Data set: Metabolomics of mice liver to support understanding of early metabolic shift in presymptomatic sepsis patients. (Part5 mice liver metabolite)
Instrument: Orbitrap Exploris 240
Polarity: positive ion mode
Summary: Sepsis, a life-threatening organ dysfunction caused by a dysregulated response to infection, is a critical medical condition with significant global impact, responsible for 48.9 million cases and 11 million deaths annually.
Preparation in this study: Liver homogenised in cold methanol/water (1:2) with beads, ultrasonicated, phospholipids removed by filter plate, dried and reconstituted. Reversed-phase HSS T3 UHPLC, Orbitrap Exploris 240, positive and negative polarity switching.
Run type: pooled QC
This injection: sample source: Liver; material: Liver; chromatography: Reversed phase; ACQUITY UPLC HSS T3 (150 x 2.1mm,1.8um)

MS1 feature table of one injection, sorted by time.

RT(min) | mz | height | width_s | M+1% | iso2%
3.55 | 107.070 | 1.6e5 | 7 | - | -
3.59 | 89.964 | 8.1e5 | 47 | - | -
3.60 | 135.969 | 4.2e5 | 47 | 3 | 21
3.60 | 190.071 | 2.6e5 | 5 | 10 | -
3.61 | 130.050 | 2.4e5 | 5 | 8 | -
3.61 | 172.060 | 1.5e5 | 5 | 11 | -
3.64 | 264.873 | 3.1e5 | 120 | 7 | -
3.65 | 263.889 | 2.6e5 | 120 | - | -
3.65 | 177.956 | 1.6e5 | 124 | - | -
3.67 | 80.049 | 5.1e5 | 20 | - | -
3.67 | 136.062 | 3.2e5 | 6 | 7 | -
3.72 | 80.049 | 5.1e5 | 13 | - | -
3.76 | 246.145 | 6.8e5 | 5 | 12 | -
3.76 | 208.653 | 1.4e5 | 6 | 27 | -
3.82 | 232.027 | 2.3e5 | 5 | 9 | 9
3.82 | 69.070 | 1.5e5 | 5 | - | -
3.84 | 116.107 | 3.5e5 | 6 | 6 | -
3.89 | 218.139 | 4.0e5 | 6 | 10 | -
3.92 | 374.166 | 1.9e5 | 5 | 16 | -
3.94 | 80.049 | 5.0e5 | 5 | - | -
3.99 | 73.969 | 2.7e5 | 57 | - | -
4.02 | 189.123 | 4.9e5 | 4 | 8 | -
4.02 | 242.089 | 3.9e5 | 5 | 7 | 9
4.02 | 191.103 | 1.9e5 | 5 | 14 | -
4.03 | 95.153 | 7.6e5 | 4 | 5 | -
4.05 | 260.172 | 1.2e6 | 6 | 11 | -
4.05 | 113.060 | 1.7e5 | 15 | - | -
4.05 | 140.152 | 1.5e5 | 5 | - | -
4.08 | 74.096 | 2.1e5 | 6 | - | -
4.10 | 150.055 | 6.2e5 | 7 | 9 | -
4.11 | 168.066 | 5.6e5 | 7 | 9 | -
4.11 | 69.045 | 4.9e5 | 133 | - | -
4.11 | 313.310 | 1.9e5 | 322 | - | -
4.12 | 118.086 | 1.1e6 | 64 | - | -
4.12 | 86.096 | 9.5e5 | 2 | - | -
4.13 | 80.049 | 5.9e5 | 9 | - | -
4.14 | 384.188 | 1.8e5 | 6 | 22 | -
4.16 | 162.956 | 2.4e5 | 116 | - | -
4.17 | 345.224 | 2.6e5 | 5 | 15 | -
4.17 | 119.959 | 1.4e5 | 3 | - | -
4.18 | 133.105 | 1.1e6 | 5 | 3 | -
4.18 | 232.027 | 8.0e5 | 5 | 8 | 10
4.18 | 447.202 | 4.3e5 | 3 | - | -
4.18 | 317.116 | 2.7e5 | 4 | 11 | 16
4.18 | 317.182 | 2.6e5 | 4 | 12 | -
4.18 | 448.209 | 2.1e5 | 3 | - | -
4.18 | 578.297 | 1.8e5 | 3 | 28 | -
4.18 | 363.121 | 1.5e5 | 3 | - | -
4.18 | 502.130 | 1.4e5 | 3 | 47 | -
4.18 | 763.311 | 1.4e5 | 3 | 51 | -
4.18 | 362.113 | 1.4e5 | 4 | - | -
4.18 | 277.024 | 1.2e5 | 5 | - | -
4.20 | 221.095 | 3.1e5 | 4 | 12 | -
4.21 | 237.090 | 1.4e5 | 4 | - | -
4.22 | 143.081 | 2.9e5 | 3 | - | -
4.22 | 367.143 | 2.3e5 | 3 | - | -
4.22 | 265.112 | 1.2e5 | 5 | - | -
4.23 | 89.964 | 5.1e5 | 3 | - | -
4.23 | 239.112 | 1.2e5 | 3 | - | -
4.23 | 261.094 | 1.2e5 | 3 | - | -
4.25 | 219.134 | 1.2e6 | 4 | 10 | -
4.25 | 138.043 | 3.9e5 | 2 | 9 | -
4.25 | 132.958 | 3.2e5 | 6 | - | -
4.25 | 84.044 | 2.1e5 | 11 | - | -
4.25 | 268.141 | 1.7e5 | 3 | - | -
4.25 | 254.139 | 1.2e5 | 4 | - | -
4.26 | 335.006 | 5.3e5 | 5 | - | -
4.26 | 69.045 | 4.4e5 | 19 | - | -
4.26 | 73.969 | 3.0e5 | 11 | - | -
4.26 | 140.056 | 1.7e5 | 3 | - | -
4.27 | 295.066 | 8.5e5 | 3 | 13 | -
4.27 | 90.055 | 5.0e5 | 4 | - | -
4.27 | 175.002 | 3.3e5 | 4 | 8 | -
4.27 | 132.066 | 2.1e5 | 4 | - | -
4.27 | 236.971 | 1.6e5 | 4 | - | -
4.29 | 232.129 | 9.1e5 | 3 | 8 | -
4.29 | 337.004 | 2.5e5 | 5 | 17 | -
4.29 | 113.060 | 1.8e5 | 15 | - | -
4.29 | 119.959 | 1.6e5 | 122 | - | -
4.30 | 259.171 | 2.8e5 | 3 | 21 | -
4.30 | 148.977 | 1.8e5 | 77 | - | -
4.30 | 118.966 | 1.6e5 | 52 | - | -
4.32 | 382.717 | 2.8e5 | 2 | 42 | -
4.32 | 193.064 | 1.5e5 | 3 | - | -
4.32 | 215.994 | 1.4e5 | 5 | - | -
4.33 | 181.026 | 1.6e5 | 3 | - | -
4.35 | 317.193 | 1.4e5 | 2 | - | -
4.36 | 89.964 | 4.5e5 | 8 | - | -
4.36 | 139.050 | 1.2e5 | 4 | - | -
4.36 | 445.252 | 1.2e5 | 3 | - | -
4.37 | 262.129 | 8.6e5 | 3 | - | -
4.37 | 167.091 | 6.5e5 | 11 | 9 | -
4.37 | 152.107 | 4.8e5 | 7 | 10 | -
4.37 | 146.118 | 4.1e5 | 10 | 10 | -
4.39 | 403.230 | 5.0e5 | 3 | - | -
4.39 | 226.082 | 4.5e5 | 3 | - | -
4.39 | 246.145 | 4.4e5 | 3 | 10 | -
4.39 | 228.098 | 2.7e5 | 3 | - | -
4.39 | 264.101 | 1.9e5 | 3 | - | -
4.39 | 228.134 | 1.5e5 | 3 | - | -
4.39 | 229.118 | 1.3e5 | 4 | - | -
4.40 | 189.073 | 6.6e5 | 8 | 6 | -
4.40 | 123.044 | 4.4e5 | 4 | - | -
4.40 | 269.113 | 3.5e5 | 3 | - | -
4.40 | 147.044 | 3.3e5 | 3 | - | -
4.40 | 282.006 | 3.0e5 | 4 | - | -
4.40 | 119.049 | 2.0e5 | 3 | - | -
4.40 | 204.063 | 1.6e5 | 3 | - | -
4.40 | 201.123 | 1.4e5 | 4 | - | -
4.41 | 395.232 | 6.1e5 | 3 | - | -
4.41 | 73.969 | 2.7e5 | 31 | - | -
4.42 | 472.749 | 4.2e5 | 3 | 42 | -
4.42 | 89.964 | 4.0e5 | 8 | - | -
4.42 | 205.118 | 4.0e5 | 2 | 11 | -
4.42 | 289.151 | 3.2e5 | 3 | - | -
4.42 | 187.108 | 2.8e5 | 4 | - | -
4.42 | 134.081 | 1.4e5 | 4 | - | -
4.43 | 207.080 | 5.6e5 | 3 | - | -
4.44 | 158.154 | 1.3e6 | 3 | 11 | -
4.44 | 258.181 | 2.6e5 | 3 | - | -
4.44 | 233.113 | 2.1e5 | 3 | - | -
4.46 | 269.161 | 8.4e5 | 3 | 12 | -
4.46 | 345.224 | 5.3e5 | 3 | - | -
4.46 | 104.053 | 3.5e5 | 3 | - | -
4.46 | 202.119 | 2.0e5 | 4 | - | -
4.47 | 258.108 | 1.3e6 | 3 | - | -
4.47 | 204.087 | 1.0e6 | 3 | - | -
4.47 | 118.086 | 9.8e5 | 17 | - | -
4.47 | 290.182 | 4.5e5 | 3 | - | -
4.47 | 261.094 | 3.8e5 | 3 | - | -
4.47 | 304.139 | 3.0e5 | 2 | - | -
4.47 | 239.113 | 2.3e5 | 3 | - | -
4.47 | 256.139 | 2.0e5 | 3 | - | -
4.47 | 144.066 | 1.8e5 | 7 | - | -
4.47 | 145.050 | 1.4e5 | 3 | - | -
4.48 | 236.113 | 7.0e5 | 3 | - | -
4.48 | 186.076 | 4.4e5 | 3 | - | -
4.48 | 74.060 | 3.0e5 | 20 | - | -
4.48 | 258.095 | 2.1e5 | 3 | - | -
4.48 | 84.044 | 2.1e5 | 21 | - | -
4.48 | 126.055 | 1.6e5 | 4 | - | -
4.49 | 186.124 | 9.2e5 | 3 | 19 | -
4.49 | 260.197 | 7.3e5 | 3 | - | -
4.49 | 407.207 | 1.2e5 | 3 | - | -
4.50 | 667.078 | 8.7e5 | 3 | 40 | 32
4.50 | 195.459 | 6.2e5 | 2 | - | -
4.50 | 371.240 | 5.3e5 | 3 | - | -
4.50 | 318.177 | 5.0e5 | 3 | - | -
4.50 | 227.103 | 4.4e5 | 3 | - | -
4.50 | 130.050 | 3.5e5 | 3 | - | -
4.50 | 116.071 | 3.3e5 | 17 | - | -
4.50 | 217.118 | 3.2e5 | 3 | - | -
4.50 | 295.129 | 2.8e5 | 2 | - | -
4.50 | 274.188 | 1.6e5 | 3 | - | -
4.50 | 666.071 | 1.5e5 | 3 | - | -
4.50 | 233.642 | 1.4e5 | 3 | - | -
4.50 | 635.141 | 1.4e5 | 2 | - | -
4.50 | 245.113 | 1.2e5 | 3 | - | -
4.51 | 249.108 | 9.4e5 | 3 | - | -
4.51 | 289.151 | 2.6e5 | 3 | - | -
4.51 | 223.613 | 2.4e5 | 3 | 23 | -
4.53 | 438.235 | 1.3e5 | 2 | - | -
4.54 | 214.634 | 4.5e5 | 3 | - | -
4.54 | 69.045 | 4.4e5 | 6 | - | -
4.54 | 431.261 | 1.7e5 | 3 | - | -
4.55 | 523.299 | 1.1e6 | 3 | 29 | -
4.55 | 187.108 | 9.4e5 | 3 | - | -
4.55 | 175.023 | 4.5e5 | 3 | - | -
4.55 | 208.653 | 3.8e5 | 3 | - | -
4.55 | 416.298 | 3.1e5 | 2 | - | -
4.55 | 276.101 | 3.0e5 | 3 | - | -
4.55 | 381.159 | 2.6e5 | 3 | - | -
4.55 | 289.112 | 2.1e5 | 3 | - | -
4.55 | 388.256 | 1.5e5 | 3 | - | -
4.55 | 322.107 | 1.2e5 | 3 | - | -
4.56 | 317.218 | 1.3e6 | 3 | 11 | -
4.56 | 252.965 | 2.4e5 | 3 | - | -
4.56 | 200.139 | 2.1e5 | 5 | - | -
4.56 | 154.025 | 2.0e5 | 3 | - | -
4.56 | 384.551 | 1.9e5 | 3 | 57 | -
4.56 | 251.106 | 1.2e5 | 3 | - | -
4.57 | 360.188 | 2.3e5 | 2 | - | -
4.58 | 180.102 | 1.4e6 | 3 | - | -
4.58 | 104.071 | 8.5e5 | 2 | - | -
4.58 | 229.118 | 4.6e5 | 3 | - | -
4.58 | 297.108 | 2.1e5 | 3 | - | -
4.58 | 290.135 | 1.3e5 | 5 | - | -
4.59 | 344.147 | 1.0e6 | 3 | - | -
4.59 | 283.129 | 8.1e5 | 3 | - | -
4.59 | 262.140 | 6.5e5 | 3 | 11 | -
4.59 | 381.230 | 2.1e5 | 3 | 29 | -
4.59 | 319.161 | 1.8e5 | 3 | - | -
4.59 | 215.139 | 1.6e5 | 5 | - | -
4.59 | 282.143 | 1.3e5 | 3 | - | -
4.60 | 86.096 | 5.8e5 | 3 | - | -
4.60 | 283.033 | 4.6e5 | 3 | - | -
4.60 | 345.002 | 4.4e5 | 3 | - | -
4.60 | 468.220 | 3.7e5 | 3 | - | -
4.60 | 133.050 | 3.4e5 | 3 | - | -
4.60 | 444.926 | 1.8e5 | 3 | - | -
4.60 | 154.123 | 1.4e5 | 3 | - | -
4.60 | 393.250 | 1.2e5 | 3 | - | -
4.62 | 90.055 | 5.3e5 | 3 | - | -
4.62 | 150.058 | 3.1e5 | 3 | - | -
4.62 | 217.118 | 2.4e5 | 3 | - | -
4.62 | 219.097 | 2.4e5 | 3 | - | -
4.62 | 241.080 | 1.9e5 | 2 | - | -
4.62 | 402.246 | 1.4e5 | 4 | - | -
4.63 | 292.143 | 2.2e5 | 3 | - | -
4.63 | 130.050 | 2.0e5 | 3 | - | -
4.63 | 277.103 | 1.6e5 | 5 | - | -
4.64 | 117.959 | 1.1e6 | 6 | - | -
4.64 | 215.103 | 3.5e5 | 5 | - | -
4.64 | 331.234 | 2.3e5 | 3 | - | -
4.65 | 278.117 | 7.5e5 | 3 | 12 | -
4.65 | 232.129 | 4.9e5 | 3 | - | -
4.65 | 214.119 | 3.5e5 | 3 | - | -
4.65 | 287.669 | 2.8e5 | 2 | - | -
4.65 | 86.060 | 2.2e5 | 4 | - | -
4.65 | 261.090 | 1.5e5 | 3 | - | -
4.66 | 338.075 | 8.7e5 | 3 | 11 | -
4.66 | 112.051 | 3.3e5 | 7 | - | -
4.66 | 196.181 | 2.8e5 | 3 | - | -
4.66 | 373.256 | 1.6e5 | 3 | - | -
4.66 | 210.112 | 1.5e5 | 9 | 15 | -
4.67 | 495.256 | 4.2e5 | 3 | 25 | -
4.67 | 288.659 | 4.2e5 | 3 | - | -
4.67 | 89.964 | 3.4e5 | 3 | - | -
4.67 | 576.310 | 3.0e5 | 3 | - | -
4.67 | 282.142 | 2.6e5 | 3 | - | -
4.67 | 383.138 | 2.5e5 | 3 | - | -
4.67 | 586.848 | 2.4e5 | 3 | 61 | -
4.67 | 147.076 | 2.0e5 | 3 | - | -
4.67 | 243.134 | 1.4e5 | 3 | - | -
4.68 | 204.134 | 1.2e6 | 3 | - | -
4.68 | 69.045 | 4.2e5 | 9 | - | -
4.68 | 235.129 | 1.9e5 | 3 | - | -
4.70 | 303.166 | 4.3e5 | 3 | - | -
4.70 | 359.204 | 4.3e5 | 3 | - | -
4.70 | 291.648 | 3.2e5 | 3 | - | -
4.70 | 582.288 | 2.4e5 | 3 | - | -
4.70 | 265.085 | 1.9e5 | 3 | - | -
4.71 | 222.656 | 2.0e5 | 4 | - | -
4.71 | 325.148 | 1.7e5 | 3 | - | -
4.71 | 250.144 | 1.4e5 | 9 | - | -
4.71 | 159.013 | 1.3e5 | 103 | - | -
4.72 | 307.025 | 1.1e6 | 3 | 11 | 44
4.72 | 80.049 | 9.8e5 | 7 | - | -
4.72 | 260.197 | 7.9e5 | 3 | 12 | -
4.72 | 299.693 | 7.9e5 | 3 | 36 | -
4.72 | 347.028 | 3.0e5 | 3 | - | -
4.72 | 345.028 | 2.6e5 | 2 | - | -
4.72 | 202.004 | 2.4e5 | 4 | - | -
4.72 | 79.042 | 1.9e5 | 3 | - | -
4.72 | 306.166 | 1.7e5 | 3 | - | -
4.72 | 96.044 | 1.6e5 | 32 | - | -
4.72 | 145.037 | 1.6e5 | 3 | - | -
4.72 | 222.980 | 1.6e5 | 3 | - | -
4.72 | 368.910 | 1.6e5 | 3 | - | -
4.72 | 240.991 | 1.6e5 | 2 | - | -
4.73 | 145.049 | 1.7e5 | 3 | - | -
4.73 | 252.123 | 1.5e5 | 13 | - | -
4.73 | 279.137 | 1.4e5 | 4 | - | -
4.73 | 203.103 | 1.4e5 | 2 | - | -
4.74 | 215.139 | 8.5e5 | 4 | 10 | -
4.74 | 251.106 | 5.6e5 | 3 | - | -
4.74 | 374.240 | 1.9e5 | 2 | - | -
4.75 | 86.096 | 5.9e5 | 3 | - | -
4.75 | 269.161 | 1.5e5 | 3 | - | -
4.75 | 318.166 | 1.2e5 | 4 | - | -
4.76 | 500.319 | 3.6e5 | 3 | 54 | -
4.77 | 443.801 | 6.9e5 | 3 | 48 | -
4.77 | 267.134 | 6.5e5 | 3 | - | -
4.77 | 377.197 | 5.0e5 | 3 | 16 | -
4.77 | 296.203 | 3.6e5 | 2 | - | -
4.77 | 380.209 | 3.1e5 | 2 | - | -
4.77 | 211.033 | 2.3e5 | 3 | - | -
4.77 | 265.182 | 2.2e5 | 2 | - | -
4.77 | 286.187 | 1.7e5 | 2 | - | -
4.77 | 159.065 | 1.5e5 | 4 | - | -
4.79 | 303.145 | 1.0e6 | 3 | 19 | -
4.79 | 233.113 | 6.9e5 | 3 | - | -
4.79 | 300.084 | 5.7e5 | 3 | - | -
4.79 | 166.072 | 2.4e5 | 3 | - | -
4.79 | 427.230 | 2.2e5 | 2 | - | -
4.79 | 202.107 | 2.2e5 | 3 | - | -
4.79 | 479.757 | 1.9e5 | 3 | 42 | -
4.80 | 339.059 | 1.3e6 | 3 | 13 | -
4.80 | 278.676 | 2.5e5 | 2 | - | -
4.80 | 97.028 | 2.3e5 | 3 | - | -
4.80 | 167.091 | 2.0e5 | 46 | - | -
4.80 | 276.156 | 1.7e5 | 3 | - | -
4.80 | 112.051 | 1.5e5 | 3 | - | -
4.81 | 72.044 | 5.3e5 | 3 | - | -
4.81 | 114.055 | 3.7e5 | 3 | - | -
4.81 | 488.264 | 3.6e5 | 3 | 55 | -
4.81 | 407.207 | 2.6e5 | 3 | - | -
4.81 | 126.066 | 2.5e5 | 2 | - | -
4.81 | 290.135 | 2.1e5 | 3 | - | -
4.81 | 314.665 | 2.1e5 | 3 | - | -
4.82 | 408.711 | 1.1e6 | 3 | 32 | -
4.82 | 245.161 | 4.2e5 | 3 | - | -
4.82 | 236.128 | 3.3e5 | 12 | - | -
4.82 | 302.182 | 2.4e5 | 2 | - | -
4.82 | 272.810 | 1.4e5 | 2 | - | -
4.82 | 229.155 | 1.3e5 | 3 | - | -
4.83 | 261.661 | 5.4e5 | 4 | 27 | -
4.83 | 264.101 | 2.5e5 | 3 | - | -
4.83 | 445.277 | 1.3e5 | 2 | - | -
4.83 | 279.137 | 1.2e5 | 3 | - | -
4.84 | 88.076 | 3.1e5 | 187 | - | -
4.84 | 156.138 | 2.1e5 | 4 | - | -
4.86 | 238.093 | 4.0e5 | 3 | - | -
4.86 | 215.103 | 3.7e5 | 3 | - | -
4.86 | 318.177 | 3.5e5 | 3 | - | -
4.86 | 311.124 | 2.7e5 | 3 | - | -
4.86 | 416.262 | 2.3e5 | 5 | - | -
4.86 | 359.265 | 1.6e5 | 3 | - | -
4.86 | 260.075 | 1.3e5 | 3 | - | -
4.87 | 252.159 | 8.9e5 | 10 | 15 | -
4.87 | 407.251 | 5.0e5 | 3 | - | -
4.87 | 222.656 | 1.8e5 | 3 | - | -
4.88 | 205.118 | 5.9e5 | 3 | - | -
4.88 | 345.213 | 1.9e5 | 3 | - | -
4.88 | 347.193 | 1.3e5 | 3 | - | -
4.89 | 358.712 | 2.4e5 | 3 | - | -
4.89 | 375.235 | 1.3e5 | 3 | - | -
4.90 | 271.065 | 1.2e6 | 3 | 9 | -
4.90 | 217.057 | 7.0e5 | 3 | - | -
4.90 | 174.051 | 5.5e5 | 3 | - | -
4.90 | 254.038 | 4.2e5 | 3 | - | -
4.90 | 345.225 | 3.0e5 | 3 | 12 | -
4.90 | 287.039 | 2.7e5 | 3 | - | -
4.90 | 217.118 | 1.5e5 | 3 | - | -
4.90 | 293.693 | 1.4e5 | 3 | - | -
4.90 | 322.203 | 1.3e5 | 3 | - | -
4.92 | 164.057 | 8.1e5 | 3 | - | -
4.92 | 165.041 | 3.9e5 | 3 | - | -
4.92 | 359.240 | 3.3e5 | 3 | - | -
4.92 | 451.738 | 2.6e5 | 3 | - | -
4.92 | 389.239 | 1.7e5 | 3 | - | -
4.92 | 457.277 | 1.5e5 | 3 | - | -
4.92 | 276.155 | 1.3e5 | 3 | - | -
4.92 | 186.039 | 1.3e5 | 3 | - | -
4.93 | 154.050 | 1.3e6 | 4 | - | -
4.93 | 260.197 | 1.1e6 | 2 | - | -
4.93 | 175.048 | 7.0e5 | 4 | - | -
4.93 | 251.064 | 4.4e5 | 3 | - | -
4.93 | 168.065 | 3.6e5 | 4 | - | -
4.93 | 285.580 | 2.8e5 | 3 | - | -
4.93 | 113.035 | 2.7e5 | 3 | - | -
4.93 | 323.193 | 2.1e5 | 3 | - | -
4.93 | 317.698 | 1.3e5 | 3 | - | -
4.93 | 117.055 | 1.2e5 | 16 | - | -
4.94 | 253.118 | 8.7e5 | 4 | 16 | -
4.94 | 430.241 | 3.4e5 | 4 | - | -
4.94 | 291.671 | 3.1e5 | 3 | 26 | -
4.94 | 311.665 | 2.3e5 | 2 | - | -
4.94 | 359.265 | 1.9e5 | 4 | - | -
4.94 | 166.050 | 1.7e5 | 3 | - | -
4.95 | 238.144 | 2.7e5 | 15 | - | -
4.95 | 270.156 | 2.2e5 | 3 | - | -
4.95 | 383.704 | 1.9e5 | 3 | 35 | -
4.95 | 398.203 | 1.2e5 | 3 | - | -
4.96 | 320.170 | 4.7e5 | 3 | - | -
4.96 | 112.051 | 1.6e5 | 3 | - | -
4.97 | 482.236 | 7.8e5 | 3 | 26 | -
4.97 | 176.092 | 2.4e5 | 3 | - | -
4.97 | 384.704 | 1.7e5 | 3 | - | -
4.97 | 231.134 | 1.6e5 | 3 | - | -
4.99 | 239.103 | 1.2e6 | 3 | 13 | -
4.99 | 667.358 | 7.7e5 | 3 | 69 | -
4.99 | 478.108 | 3.5e5 | 3 | - | -
4.99 | 463.214 | 2.3e5 | 3 | 65 | -
4.99 | 154.086 | 1.6e5 | 2 | - | -
4.99 | 136.076 | 1.5e5 | 3 | - | -
4.99 | 131.070 | 1.4e5 | 6 | - | -
5.00 | 322.107 | 1.3e6 | 3 | 13 | -
5.00 | 385.129 | 3.9e5 | 3 | - | -
5.00 | 244.129 | 2.3e5 | 3 | - | -
5.00 | 225.121 | 1.7e5 | 4 | - | -
5.00 | 291.119 | 1.6e5 | 2 | - | -
5.01 | 139.050 | 1.2e6 | 3 | - | -
5.01 | 161.032 | 3.7e5 | 3 | - | -
5.01 | 140.034 | 3.1e5 | 3 | - | -
5.01 | 467.267 | 2.8e5 | 3 | - | -
5.01 | 263.124 | 2.4e5 | 2 | - | -
5.01 | 375.235 | 1.5e5 | 3 | - | -
5.01 | 147.047 | 1.3e5 | 3 | - | -
5.02 | 268.104 | 8.8e5 | 3 | 14 | -
5.02 | 453.123 | 7.7e5 | 3 | - | -
5.02 | 246.145 | 1.7e5 | 3 | - | -
5.02 | 340.198 | 1.3e5 | 3 | - | -
5.03 | 253.505 | 9.4e5 | 3 | 40 | -
5.03 | 436.272 | 4.5e5 | 3 | 50 | -
5.03 | 400.261 | 2.8e5 | 3 | - | -
5.03 | 359.265 | 2.7e5 | 3 | 20 | -
5.03 | 406.712 | 2.0e5 | 3 | - | -
5.03 | 437.251 | 1.8e5 | 3 | - | -
5.03 | 257.113 | 1.8e5 | 3 | - | -
